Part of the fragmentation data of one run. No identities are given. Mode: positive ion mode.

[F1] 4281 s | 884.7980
mz | rel_int (%)
---: | ---:
125.0001 | 4
184.0736 | 100
185.0773 | 7
186.0800 | 3
578.5204 | 6
579.5266 | 8
580.5275 | 3
599.4893 | 3
600.5027 | 5
601.5118 | 7
602.5154 | 3
605.5415 | 3
606.5494 | 3
627.5254 | 5

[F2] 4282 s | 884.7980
mz | rel_int (%)
---: | ---:
537.6110 | 36
538.6066 | 100
539.6223 | 83
599.6124 | 20
600.5823 | 38
601.6001 | 54
602.6125 | 14
611.6287 | 17
625.6216 | 15
626.6171 | 36
627.6154 | 52
628.5884 | 14
867.1838 | 16
867.8876 | 78

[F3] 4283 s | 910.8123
mz | rel_int (%)
---: | ---:
184.0736 | 100
186.0777 | 11
186.1647 | 11
262.7484 | 11
336.0318 | 11
410.8273 | 11
423.9624 | 10
468.2918 | 10
604.5366 | 12
605.5490 | 14
627.5366 | 23
628.5170 | 12
672.6786 | 12
808.5042 | 10

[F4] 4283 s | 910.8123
mz | rel_int (%)
---: | ---:
312.3681 | 6
563.6553 | 30
564.6396 | 100
565.6378 | 80
610.6609 | 11
611.6368 | 13
625.6263 | 5
626.6334 | 12
627.6439 | 15
650.6796 | 5
651.6390 | 10
652.6349 | 14
653.6542 | 21
893.8676 | 84

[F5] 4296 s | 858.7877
mz | rel_int (%)
---: | ---:
183.9907 | 58
185.0043 | 12
240.2029 | 13
537.5298 | 93
575.5728 | 38
585.5970 | 23
599.6129 | 8
601.5760 | 100
602.5670 | 8
603.6528 | 8
717.6127 | 8
840.1965 | 12
841.1368 | 30
841.8655 | 68

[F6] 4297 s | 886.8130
mz | rel_int (%)
---: | ---:
95.0110 | 5
112.1371 | 6
114.0116 | 5
158.1328 | 6
184.0734 | 100
245.0899 | 6
248.1221 | 7
275.0714 | 8
289.2545 | 7
465.5067 | 6
511.8192 | 6
564.8865 | 6
615.3365 | 6
859.5673 | 5

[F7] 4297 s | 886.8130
mz | rel_int (%)
---: | ---:
537.6303 | 12
538.6394 | 29
539.6133 | 25
564.7285 | 3
565.7558 | 3
611.6855 | 3
612.6808 | 11
613.6693 | 16
626.6825 | 4
627.6318 | 5
628.6091 | 2
629.6937 | 4
869.1049 | 7
869.9009 | 100

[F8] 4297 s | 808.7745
mz | rel_int (%)
---: | ---:
106.9047 | 5
127.1469 | 6
140.1052 | 5
148.0014 | 6
157.9431 | 6
184.0736 | 100
410.9505 | 6
416.7696 | 5
447.0887 | 5
452.3198 | 7
552.4932 | 5
665.5443 | 6
666.3328 | 6
783.8132 | 5

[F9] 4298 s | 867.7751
mz | rel_int (%)
---: | ---:
313.2595 | 18
537.5832 | 100
566.6068 | 9
567.6300 | 8
568.6171 | 7
579.6381 | 9
580.6267 | 8
592.6512 | 8
593.6240 | 14
594.6201 | 11
611.6052 | 47
625.5771 | 19
627.6317 | 19
849.8700 | 7

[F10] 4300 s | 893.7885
mz | rel_int (%)
---: | ---:
313.2064 | 24
314.2506 | 7
369.2950 | 7
563.5974 | 100
564.5821 | 60
611.5991 | 47
612.5917 | 31
637.5992 | 6
651.6005 | 28
652.6027 | 20
653.6130 | 16
654.5947 | 11
875.8472 | 9
876.8626 | 9

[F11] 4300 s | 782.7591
mz | rel_int (%)
---: | ---:
122.8722 | 5
125.0004 | 6
146.9816 | 16
184.0735 | 100
187.9865 | 5
206.9532 | 5
278.0042 | 6
329.6702 | 6
537.2844 | 6
599.5001 | 10
675.6838 | 6
716.1758 | 6
723.4957 | 6

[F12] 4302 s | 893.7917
mz | rel_int (%)
---: | ---:
313.2802 | 17
563.6423 | 100
579.6791 | 5
591.6661 | 6
592.6799 | 11
593.6521 | 14
594.7336 | 10
605.7202 | 6
611.6465 | 48
637.6672 | 6
651.6297 | 25
653.6732 | 16
875.9250 | 11
876.9594 | 5

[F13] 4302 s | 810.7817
mz | rel_int (%)
---: | ---:
184.0735 | 100
268.2871 | 4
356.6766 | 3
380.3393 | 4
523.4846 | 6
537.4870 | 13
584.3257 | 4
647.6448 | 4

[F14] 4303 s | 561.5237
mz | rel_int (%)
---: | ---:
120.9931 | 11
123.0561 | 11
135.0032 | 18
136.9703 | 12
149.1197 | 16
163.1138 | 14
177.1261 | 10
191.1733 | 11
205.1038 | 10
219.2308 | 10
233.1206 | 10
289.2168 | 50
307.2628 | 100
543.5997 | 65

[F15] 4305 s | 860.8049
mz | rel_int (%)
---: | ---:
135.9343 | 4
149.1625 | 4
184.0735 | 100
185.0769 | 17
186.0783 | 9
236.7930 | 4
290.7392 | 4
314.7753 | 5
399.1596 | 5
652.3558 | 4
677.2791 | 4
715.2391 | 5
840.1396 | 5

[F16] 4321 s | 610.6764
mz | rel_int (%)
---: | ---:
591.7921 | 100
592.7625 | 8

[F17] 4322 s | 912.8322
mz | rel_int (%)
---: | ---:
563.6326 | 34
565.6410 | 22
566.6468 | 56
567.6503 | 49
613.6261 | 13
626.6392 | 17
627.7078 | 28
628.6421 | 22
629.6349 | 24
639.7637 | 10
653.6453 | 9
655.6833 | 14
894.9857 | 9
895.8981 | 100

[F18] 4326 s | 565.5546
mz | rel_int (%)
---: | ---:
123.0311 | 19
127.1057 | 19
141.1183 | 39
155.0436 | 31
169.2110 | 41
183.1920 | 27
225.2195 | 33
253.2967 | 36
281.2901 | 100
297.3106 | 32
309.3569 | 85
325.3452 | 27
547.7531 | 39
548.6489 | 35

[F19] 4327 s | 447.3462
mz | rel_int (%)
---: | ---:
83.0618 | 2
99.0590 | 18
141.0279 | 76
148.9664 | 5
166.9585 | 1
286.7134 | 1
287.8218 | 3
289.0845 | 100
289.6846 | 1
307.1459 | 32
387.2333 | 1
429.3253 | 5
430.2887 | 1
431.1622 | 2

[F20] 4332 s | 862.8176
mz | rel_int (%)
---: | ---:
95.0850 | 19
184.0738 | 100
290.1148 | 19
293.9867 | 16
391.8996 | 18
398.1220 | 17
538.5928 | 26
563.5026 | 97
577.5220 | 48
589.5185 | 31
594.6544 | 78
615.5946 | 20
768.1660 | 18
844.9197 | 32

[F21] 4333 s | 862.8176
mz | rel_int (%)
---: | ---:
240.2179 | 6
563.5875 | 85
577.6094 | 36
578.7090 | 10
579.6868 | 15
589.6157 | 100
591.6381 | 8
594.7340 | 9
603.6343 | 12
604.6417 | 28
605.6822 | 32
844.2908 | 7
845.2486 | 12
845.9141 | 54

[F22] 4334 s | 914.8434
mz | rel_int (%)
---: | ---:
564.5623 | 5
565.6028 | 15
566.6016 | 28
567.6475 | 26
612.5865 | 6
613.5828 | 8
629.5767 | 3
640.6351 | 5
641.6986 | 8
654.6723 | 3
655.5880 | 4
895.9127 | 3
897.0757 | 11
897.8462 | 100

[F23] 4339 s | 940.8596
mz | rel_int (%)
---: | ---:
591.6057 | 9
592.6485 | 31
593.6291 | 26
612.5653 | 3
613.6757 | 2
639.6253 | 4
640.6217 | 9
641.6356 | 11
652.5542 | 3
653.6589 | 4
655.6387 | 4
656.6559 | 2
923.8165 | 100
924.5418 | 2

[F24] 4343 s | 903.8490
mz | rel_int (%)
---: | ---:
576.5986 | 2
578.5914 | 3
601.6364 | 2
602.5848 | 5
603.5828 | 48
604.5826 | 100
605.6622 | 3
606.7075 | 4
630.6312 | 4
632.6508 | 2
868.8320 | 2
885.1431 | 2
886.0450 | 8
886.8431 | 31

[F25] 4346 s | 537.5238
mz | rel_int (%)
---: | ---:
99.0545 | 15
122.9954 | 11
127.0793 | 19
141.0873 | 30
155.0844 | 31
169.1668 | 27
183.1338 | 18
225.2468 | 42
239.2796 | 26
257.2776 | 10
263.2800 | 32
281.1858 | 100
297.3062 | 42
309.3537 | 20

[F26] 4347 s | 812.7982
mz | rel_int (%)
---: | ---:
95.0853 | 6
113.0815 | 5
125.0012 | 7
149.8694 | 5
152.0397 | 5
153.8904 | 6
184.0737 | 100
184.1198 | 5
231.0293 | 4
301.7098 | 4
493.4354 | 4
496.4124 | 5
521.0094 | 4
796.9312 | 6

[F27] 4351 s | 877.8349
mz | rel_int (%)
---: | ---:
550.6323 | 3
575.6241 | 3
576.5543 | 5
577.5640 | 45
578.5651 | 100
579.6423 | 2
580.6066 | 1
603.6138 | 21
604.5956 | 47
605.6080 | 4
606.6249 | 4
632.7386 | 2
859.8091 | 3
860.8275 | 21

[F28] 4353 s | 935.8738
mz | rel_int (%)
---: | ---:
578.5272 | 23
579.5594 | 35
605.5898 | 48
606.5996 | 53
607.5809 | 60
608.5847 | 39
632.6491 | 27
633.6104 | 66
634.6293 | 91
635.6397 | 100
636.5938 | 74
661.6363 | 34
662.6443 | 29
918.8819 | 48

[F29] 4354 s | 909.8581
mz | rel_int (%)
---: | ---:
578.6392 | 12
579.6261 | 29
580.6436 | 19
581.6310 | 12
605.6510 | 12
606.6461 | 50
607.6484 | 100
608.6439 | 84
609.6570 | 41
610.6276 | 31
634.6874 | 9
635.6686 | 27
636.6676 | 19
892.9371 | 11

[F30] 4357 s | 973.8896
mz | rel_int (%)
---: | ---:
293.1910 | 8
311.3063 | 19
591.6526 | 10
592.6213 | 8
645.7073 | 100
649.6372 | 16
673.7441 | 16
674.6819 | 22
685.9298 | 11
686.7243 | 12
691.6609 | 41
719.7701 | 8
955.9507 | 40
957.0415 | 31

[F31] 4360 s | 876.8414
mz | rel_int (%)
---: | ---:
549.5480 | 3
563.5562 | 3
575.6222 | 4
577.5889 | 100
578.2009 | 3
579.6636 | 2
591.6493 | 3
603.6194 | 49
605.6444 | 6
631.6978 | 2
859.1924 | 2
859.8773 | 20

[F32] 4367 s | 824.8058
mz | rel_int (%)
---: | ---:
109.1013 | 5
111.1484 | 4
175.1112 | 8
184.0735 | 100
185.0754 | 4
333.7577 | 4
367.0837 | 4
381.0184 | 3
479.4051 | 4
523.4738 | 8
524.4731 | 4
551.5022 | 42
579.5358 | 9
791.7919 | 3

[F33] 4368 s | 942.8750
mz | rel_int (%)
---: | ---:
591.6508 | 5
592.6754 | 12
593.6755 | 19
594.7086 | 18
595.6962 | 16
615.6667 | 6
640.6392 | 5
641.6669 | 7
642.7264 | 4
643.6675 | 5
655.6316 | 5
924.1705 | 5
925.1961 | 13
925.9617 | 100

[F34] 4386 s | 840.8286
mz | rel_int (%)
---: | ---:
183.9619 | 14
537.6541 | 14
553.7079 | 13
566.7001 | 23
567.6329 | 23
585.7714 | 11
677.9186 | 12
748.9022 | 12
752.9445 | 12
780.8365 | 32
781.7351 | 20
793.5880 | 13
822.9153 | 100
823.8563 | 52

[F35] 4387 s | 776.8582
mz | rel_int (%)
---: | ---:
155.1305 | 2
169.1278 | 3
181.0583 | 2
183.1483 | 2
183.9861 | 9
197.0638 | 3
370.3737 | 4
385.2568 | 3
390.2931 | 4
392.3039 | 11
757.6854 | 3
758.7161 | 13
759.8165 | 100
760.4585 | 2

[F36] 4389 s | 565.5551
mz | rel_int (%)
---: | ---:
141.1270 | 1
183.1607 | 1
253.3031 | 1
281.2501 | 1
282.3534 | 2
291.2285 | 1
297.3015 | 2
309.3094 | 2
328.3600 | 100
356.4001 | 3
370.3898 | 7
394.4788 | 1
412.4752 | 14
548.6980 | 2

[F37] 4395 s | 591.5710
mz | rel_int (%)
---: | ---:
197.1282 | 39
247.3064 | 37
253.2761 | 61
265.2798 | 56
291.2784 | 51
307.2542 | 36
309.3718 | 100
323.3179 | 43
335.4080 | 37
573.4467 | 83
574.4828 | 63

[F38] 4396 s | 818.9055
mz | rel_int (%)
---: | ---:
296.3320 | 5
506.5672 | 13
507.5705 | 4
534.5989 | 11
535.6021 | 4
548.6147 | 2
562.6300 | 32
563.6333 | 12
566.6247 | 3
590.6613 | 12
591.6651 | 4
800.8982 | 16
801.9009 | 9
818.9078 | 100

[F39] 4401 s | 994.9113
mz | rel_int (%)
---: | ---:
611.6436 | 4
619.6697 | 3
625.6097 | 4
645.6773 | 6
647.6634 | 41
648.7330 | 11
649.6873 | 15
673.6592 | 3
695.7185 | 3
721.7701 | 15
735.8331 | 4
977.0519 | 12
977.9042 | 100
978.6944 | 4

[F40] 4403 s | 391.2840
mz | rel_int (%)
---: | ---:
71.0861 | 12
113.0249 | 25
148.9356 | 100
161.1351 | 1
166.9317 | 20
233.1696 | 1
261.1432 | 13
279.1057 | 93
279.7633 | 1
289.2928 | 1
294.3105 | 1
331.2581 | 1
373.4111 | 13
374.2786 | 4

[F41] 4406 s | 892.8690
mz | rel_int (%)
---: | ---:
139.1531 | 55
152.8958 | 49
184.0732 | 95
192.8429 | 54
201.1282 | 100
316.8434 | 55
358.1980 | 50
463.0390 | 50
498.1275 | 62
653.4460 | 74
730.4906 | 55
763.0754 | 53
843.1144 | 53
843.1552 | 53

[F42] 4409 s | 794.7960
mz | rel_int (%)
---: | ---:
325.3347 | 39
353.3952 | 68
367.4016 | 18
381.4138 | 47
395.4562 | 18
409.4801 | 37
423.4647 | 42
437.4877 | 23
451.5280 | 66
465.5385 | 26
479.5457 | 100
493.5565 | 23
507.5872 | 68
535.6517 | 17

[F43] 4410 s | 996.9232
mz | rel_int (%)
---: | ---:
316.2525 | 7
613.5386 | 7
647.7598 | 7
648.7743 | 27
649.7632 | 20
664.7662 | 8
697.8655 | 20
722.7552 | 6
737.8081 | 8
740.0217 | 7
937.0642 | 15
961.2346 | 10
979.0933 | 74
979.9783 | 100

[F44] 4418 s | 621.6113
mz | rel_int (%)
---: | ---:
113.0031 | 24
141.1453 | 32
169.0984 | 50
183.2192 | 34
197.1521 | 35
211.2447 | 30
225.1678 | 43
239.2541 | 36
297.3098 | 32
338.3560 | 37
363.3679 | 48
364.4261 | 100
365.4278 | 62
603.5926 | 54

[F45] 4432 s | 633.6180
mz | rel_int (%)
---: | ---:
163.0828 | 13
197.2402 | 14
239.2262 | 14
247.2076 | 12
265.2501 | 17
321.2980 | 18
337.3080 | 13
359.4422 | 49
377.3656 | 100
387.4353 | 15
391.4164 | 24
405.4267 | 23
573.5067 | 20
615.6696 | 42

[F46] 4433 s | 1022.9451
mz | rel_int (%)
---: | ---:
611.7452 | 4
639.7087 | 7
653.6422 | 5
655.6728 | 3
673.8196 | 5
675.6896 | 51
676.7111 | 5
677.7937 | 10
721.7726 | 4
723.7358 | 4
749.8609 | 3
965.1192 | 3
1004.9858 | 11
1005.9983 | 100

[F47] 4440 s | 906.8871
mz | rel_int (%)
---: | ---:
95.0854 | 7
97.1011 | 3
109.1013 | 4
121.1012 | 2
124.9997 | 2
184.0736 | 100
258.2513 | 2
265.2529 | 4
577.5209 | 4
579.5361 | 6
605.5510 | 29
606.5550 | 4
607.5628 | 18
633.5811 | 9

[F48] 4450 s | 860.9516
mz | rel_int (%)
---: | ---:
125.0000 | 2
184.0737 | 100
185.0773 | 22
186.0781 | 7
370.3661 | 1
548.6147 | 1
604.6785 | 1
842.9526 | 2
860.9531 | 59

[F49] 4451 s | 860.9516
mz | rel_int (%)
---: | ---:
169.0870 | 2
183.1562 | 3
183.9639 | 11
185.0051 | 3
185.9720 | 1
197.1094 | 3
211.2390 | 3
253.2854 | 2
295.1801 | 1
370.4011 | 6
549.0980 | 1
594.8210 | 3
842.9058 | 26
843.9142 | 100

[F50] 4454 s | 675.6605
mz | rel_int (%)
---: | ---:
169.1391 | 14
197.1861 | 17
265.2433 | 18
307.3321 | 94
323.3785 | 25
365.3636 | 16
373.4142 | 59
375.4131 | 56
419.4518 | 29
617.4301 | 13
619.7698 | 14
639.8517 | 21
657.7366 | 100
658.6882 | 30

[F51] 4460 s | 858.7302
mz | rel_int (%)
---: | ---:
124.9999 | 3
184.0735 | 100
185.0771 | 2

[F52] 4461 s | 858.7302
mz | rel_int (%)
---: | ---:
183.9777 | 100
185.0574 | 3
576.5083 | 2
594.6377 | 2
664.8598 | 2
675.8016 | 2
800.9551 | 2
840.1152 | 3
840.8979 | 10
841.8802 | 5

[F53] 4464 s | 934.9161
mz | rel_int (%)
---: | ---:
94.0290 | 11
118.0959 | 13
178.8187 | 11
184.0734 | 100
201.1278 | 64
202.1316 | 25
408.6984 | 15
454.0612 | 12
554.2253 | 12
575.9738 | 14
629.8823 | 11
632.0297 | 12
636.5958 | 30
662.6304 | 15

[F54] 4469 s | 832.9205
mz | rel_int (%)
---: | ---:
183.9923 | 100
184.9648 | 5
355.1380 | 6
561.6146 | 5
576.7973 | 2
594.6203 | 4
691.8851 | 2
771.0513 | 2
772.9078 | 4
773.6100 | 6
774.6161 | 3
814.3131 | 2
815.0398 | 20
816.0057 | 23

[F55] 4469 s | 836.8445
mz | rel_int (%)
---: | ---:
184.0735 | 100
200.9860 | 5
222.1424 | 5
245.0366 | 5
264.7619 | 6
316.8286 | 6
448.8116 | 6
497.7877 | 5
537.4841 | 8
562.2145 | 6
706.2783 | 6
768.6609 | 6
803.1978 | 6
804.3997 | 6

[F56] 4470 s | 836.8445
mz | rel_int (%)
---: | ---:
184.0200 | 20
367.4028 | 20
507.5919 | 36
535.6348 | 29
537.6203 | 30
549.7548 | 33
551.7009 | 37
563.7089 | 100
565.5387 | 28
577.6719 | 26
777.8538 | 42
778.7629 | 26
818.8526 | 49
819.9681 | 23

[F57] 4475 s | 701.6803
mz | rel_int (%)
---: | ---:
233.2315 | 7
247.2869 | 8
265.3185 | 7
293.3074 | 11
303.3595 | 7
307.3513 | 13
317.3331 | 7
335.4099 | 8
351.3705 | 7
373.3980 | 50
391.4331 | 100
419.4574 | 100
683.6053 | 21
684.7151 | 11

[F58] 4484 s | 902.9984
mz | rel_int (%)
---: | ---:
237.2370 | 3
575.6081 | 2
589.7840 | 2
590.7760 | 3
601.5695 | 8
603.6797 | 63
605.7460 | 4
629.7861 | 2
666.0054 | 3
666.8947 | 7
843.9259 | 2
884.1326 | 6
885.2455 | 31
886.0179 | 100

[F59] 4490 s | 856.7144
mz | rel_int (%)
---: | ---:
183.9872 | 100
474.1906 | 2
592.6520 | 3
600.6168 | 4
673.9599 | 2
768.8737 | 1
797.0317 | 5
797.8743 | 3
798.7773 | 2
813.8419 | 2
827.0772 | 1
838.4024 | 4
839.1439 | 12
848.3236 | 2

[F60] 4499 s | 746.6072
mz | rel_int (%)
---: | ---:
184.1011 | 100
508.5345 | 1
592.8622 | 1
604.7231 | 2
605.6819 | 37
703.6278 | 8
704.4518 | 1
711.9027 | 1
728.8699 | 6
729.7374 | 4

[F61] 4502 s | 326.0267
mz | rel_int (%)
---: | ---:
152.0630 | 1
153.0701 | 5
215.0259 | 3
222.9941 | 3
223.9785 | 8
224.9792 | 100
228.0932 | 1
229.1007 | 2
233.0367 | 8
251.0469 | 3
266.0058 | 33
266.9898 | 96

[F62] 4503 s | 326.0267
mz | rel_int (%)
---: | ---:
123.1097 | 7
241.1809 | 4
251.0792 | 7
265.1686 | 6
265.9828 | 100
267.0768 | 38
268.2441 | 7
283.3231 | 5
284.2144 | 6
289.2710 | 4
290.2531 | 6
291.2025 | 6
308.3058 | 42
309.2975 | 13

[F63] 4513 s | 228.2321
mz | rel_int (%)
---: | ---:
88.0542 | 9
128.0497 | 100
154.0676 | 6
168.0859 | 19
170.1530 | 27
175.1820 | 13
186.0847 | 15
186.9840 | 15
192.1942 | 6
193.0822 | 10
194.1805 | 6
210.1624 | 75
211.0909 | 45
228.2359 | 91

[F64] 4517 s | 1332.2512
mz | rel_int (%)
---: | ---:
347.3148 | 9
493.6745 | 8
500.5853 | 8
533.9059 | 8
665.8209 | 11
667.0428 | 12
722.8005 | 10
824.7952 | 9
955.0585 | 8
1233.2289 | 10
1272.4191 | 9
1313.3259 | 25
1314.3212 | 25
1315.2551 | 100

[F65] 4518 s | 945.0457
mz | rel_int (%)
---: | ---:
267.1617 | 3
295.0127 | 2
579.7322 | 2
645.7997 | 3
671.9770 | 3
884.6308 | 6
885.4938 | 4
887.0461 | 2
908.9705 | 3
910.2955 | 3
926.0496 | 4
927.1785 | 33
928.0889 | 100
945.0586 | 22

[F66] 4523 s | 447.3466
mz | rel_int (%)
---: | ---:
83.0945 | 2
85.0388 | 20
99.0005 | 16
141.0201 | 76
148.9291 | 5
289.0529 | 100
307.1443 | 33
429.3941 | 3
431.2094 | 1

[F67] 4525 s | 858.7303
mz | rel_int (%)
---: | ---:
183.9597 | 100
184.8800 | 4
504.3891 | 2
594.5488 | 3
676.0482 | 1
717.6013 | 2
798.7432 | 2
799.6291 | 1
829.0132 | 1
840.8462 | 6
841.8292 | 2

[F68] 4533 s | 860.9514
mz | rel_int (%)
---: | ---:
124.9998 | 1
184.0736 | 31
185.0772 | 6
186.0779 | 2
272.2969 | 1
282.3155 | 2
296.3315 | 5
300.3264 | 23
328.3581 | 2
338.3777 | 1
352.3943 | 4
356.3892 | 15
842.9431 | 5
860.9518 | 100

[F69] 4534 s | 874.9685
mz | rel_int (%)
---: | ---:
154.0360 | 3
154.1644 | 3
181.1435 | 4
184.0735 | 99
184.8499 | 3
185.0768 | 8
224.1959 | 3
323.1066 | 3
387.8031 | 3
575.5082 | 8
652.4630 | 4
659.1427 | 4
718.7110 | 4
874.9689 | 100

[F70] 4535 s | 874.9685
mz | rel_int (%)
---: | ---:
183.9988 | 11
356.4421 | 8
575.5903 | 61
601.6680 | 31
603.5636 | 21
689.8063 | 26
733.5811 | 7
790.6953 | 7
815.8114 | 19
816.7150 | 10
829.1641 | 10
839.6821 | 13
856.9687 | 72
857.9680 | 100

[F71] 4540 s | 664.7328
mz | rel_int (%)
---: | ---:
352.3831 | 19
353.4383 | 4
552.3698 | 14
607.5453 | 17
608.4374 | 100
646.7866 | 47
647.7669 | 37

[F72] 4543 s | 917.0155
mz | rel_int (%)
---: | ---:
309.2367 | 22
473.4324 | 9
603.5452 | 10
617.4991 | 12
635.2232 | 13
639.6364 | 9
647.8466 | 9
648.7734 | 12
857.0562 | 13
858.9653 | 9
898.9465 | 58
899.9904 | 100
900.8191 | 11
908.5535 | 13

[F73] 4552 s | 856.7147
mz | rel_int (%)
---: | ---:
183.9483 | 100
184.9468 | 1
195.0642 | 2
592.4724 | 2
600.7176 | 3
715.7478 | 1
771.6935 | 3
772.9167 | 2
796.2360 | 2
796.9370 | 3
797.7682 | 9
820.8478 | 2
837.9146 | 2
838.8670 | 6

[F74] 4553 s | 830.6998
mz | rel_int (%)
---: | ---:
183.9979 | 100
552.6682 | 2
566.7506 | 2
592.6735 | 2
647.6376 | 1
668.8166 | 2
689.6928 | 13
716.6384 | 2
770.7610 | 3
772.6694 | 2
794.7193 | 1
812.9062 | 12
813.8539 | 2
821.9913 | 1

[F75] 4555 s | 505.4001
mz | rel_int (%)
---: | ---:
191.1476 | 7
281.1986 | 8
407.4469 | 9
428.8513 | 12
429.4955 | 8
445.3383 | 9
446.2580 | 7
447.2303 | 13
453.2758 | 6
462.3540 | 7
469.7815 | 20
487.4336 | 100
488.4584 | 33
497.3066 | 41

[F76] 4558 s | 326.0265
mz | rel_int (%)
---: | ---:
112.0669 | 4
236.1107 | 4
251.1486 | 11
253.1499 | 4
266.0358 | 100
267.1395 | 62
268.0862 | 8
279.1515 | 8
281.1996 | 5
284.2722 | 11
290.2875 | 6
308.3206 | 45
309.2735 | 15
316.8025 | 4

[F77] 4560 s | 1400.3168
mz | rel_int (%)
---: | ---:
367.3958 | 12
410.3455 | 11
696.0690 | 11
761.9598 | 10
887.1294 | 10
955.1295 | 10
1036.9489 | 10
1105.3796 | 11
1106.2634 | 10
1191.1445 | 11
1342.7502 | 14
1369.9879 | 12
1382.6427 | 41
1383.4363 | 100

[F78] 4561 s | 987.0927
mz | rel_int (%)
---: | ---:
678.7966 | 6
685.6437 | 5
687.7929 | 24
710.4291 | 4
782.8332 | 6
865.1356 | 6
888.4252 | 5
905.5903 | 7
928.0203 | 8
940.9634 | 4
951.1658 | 5
952.0984 | 7
969.0398 | 43
970.1139 | 100

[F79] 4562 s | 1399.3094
mz | rel_int (%)
---: | ---:
461.7898 | 14
483.4073 | 22
493.5602 | 15
573.6300 | 15
755.9525 | 14
850.0186 | 29
892.0093 | 15
996.9940 | 15
1061.9800 | 19
1076.1659 | 23
1210.5552 | 19
1226.6298 | 17
1300.3978 | 18
1382.5183 | 100

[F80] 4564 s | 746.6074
mz | rel_int (%)
---: | ---:
184.0229 | 100
482.4615 | 1
506.4661 | 1
547.4146 | 2
576.8462 | 1
605.6359 | 53
606.6139 | 1
686.8087 | 1
703.5283 | 16
704.6122 | 3
728.9009 | 8
729.6942 | 4

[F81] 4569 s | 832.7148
mz | rel_int (%)
---: | ---:
183.9706 | 100
184.8275 | 4
186.0550 | 2
300.3571 | 3
355.0643 | 3
429.0671 | 2
478.4459 | 2
594.5681 | 2
647.7262 | 2
649.7092 | 2
772.9319 | 2
773.7327 | 4
814.8019 | 9
815.7448 | 8

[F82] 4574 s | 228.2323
mz | rel_int (%)
---: | ---:
102.0888 | 11
123.0437 | 9
128.1108 | 68
168.0941 | 31
170.1062 | 43
182.1769 | 18
185.1126 | 11
186.1518 | 23
187.1727 | 12
192.1367 | 22
193.1877 | 12
210.2433 | 100
211.1180 | 74
220.1521 | 12

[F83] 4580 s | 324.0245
mz | rel_int (%)
---: | ---:
139.0027 | 9
175.1611 | 7
180.0996 | 9
210.0570 | 9
263.9651 | 94
264.9286 | 100
266.0688 | 42
280.2864 | 11
282.1278 | 13
283.0954 | 15
288.3512 | 7
296.2894 | 10
306.2143 | 89
307.2958 | 20

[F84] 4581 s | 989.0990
mz | rel_int (%)
---: | ---:
396.4304 | 19
576.6039 | 27
577.7516 | 23
603.7033 | 36
605.5369 | 19
661.7629 | 58
687.8416 | 29
689.8404 | 100
814.0271 | 18
849.9027 | 26
903.8033 | 25
932.4424 | 30
971.2858 | 36
972.1733 | 71

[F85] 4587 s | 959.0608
mz | rel_int (%)
---: | ---:
575.6562 | 9
576.6487 | 26
603.6554 | 10
631.9086 | 9
646.8422 | 19
659.7281 | 22
813.6257 | 9
884.6793 | 9
896.8957 | 9
898.9135 | 16
900.0690 | 12
923.9551 | 14
941.1122 | 79
942.1224 | 100

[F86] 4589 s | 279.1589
mz | rel_int (%)
---: | ---:
109.1013 | 29
120.0799 | 16
130.0183 | 18
149.0237 | 100
194.7806 | 16
261.1623 | 29
261.2195 | 33
262.2231 | 19

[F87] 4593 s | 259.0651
mz | rel_int (%)
---: | ---:
109.0842 | 20
141.1222 | 12
149.1764 | 21
175.1831 | 13
177.1335 | 10
187.1168 | 16
199.1458 | 32
201.1385 | 14
203.1695 | 62
216.0413 | 17
217.1373 | 54
241.1817 | 100
242.0611 | 39
243.2503 | 11

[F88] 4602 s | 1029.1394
mz | rel_int (%)
---: | ---:
270.3028 | 8
390.1264 | 17
601.5305 | 13
868.8360 | 11
875.9879 | 9
882.9192 | 12
923.0563 | 9
928.8386 | 12
969.0450 | 20
992.9506 | 22
994.4083 | 9
1010.9263 | 25
1012.1063 | 100
1020.0966 | 12

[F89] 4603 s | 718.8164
mz | rel_int (%)
---: | ---:
184.0736 | 17
577.5191 | 1
718.8162 | 100

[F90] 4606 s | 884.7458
mz | rel_int (%)
---: | ---:
184.0857 | 100
322.3414 | 5
504.4934 | 5
617.5588 | 5
799.7372 | 9
824.1419 | 9
824.8159 | 10
825.7166 | 18
826.9384 | 5
843.1485 | 7
848.9667 | 5
867.0161 | 23
867.7758 | 8
868.5416 | 8

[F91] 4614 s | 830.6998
mz | rel_int (%)
---: | ---:
183.9428 | 100
562.6399 | 3
590.4635 | 2
592.6790 | 2
631.5268 | 2
647.6235 | 2
668.7791 | 3
689.6237 | 14
770.5450 | 2
771.5999 | 6
772.8444 | 3
787.6937 | 2
794.8307 | 2
812.8308 | 6

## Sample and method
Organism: Homo sapiens
MS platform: LTQ Orbitrap Velos
Treatment: mock infection
Method: lipidomics, positive mode
Time: 18 hours
Material: Calu-3 2B4 cells
Data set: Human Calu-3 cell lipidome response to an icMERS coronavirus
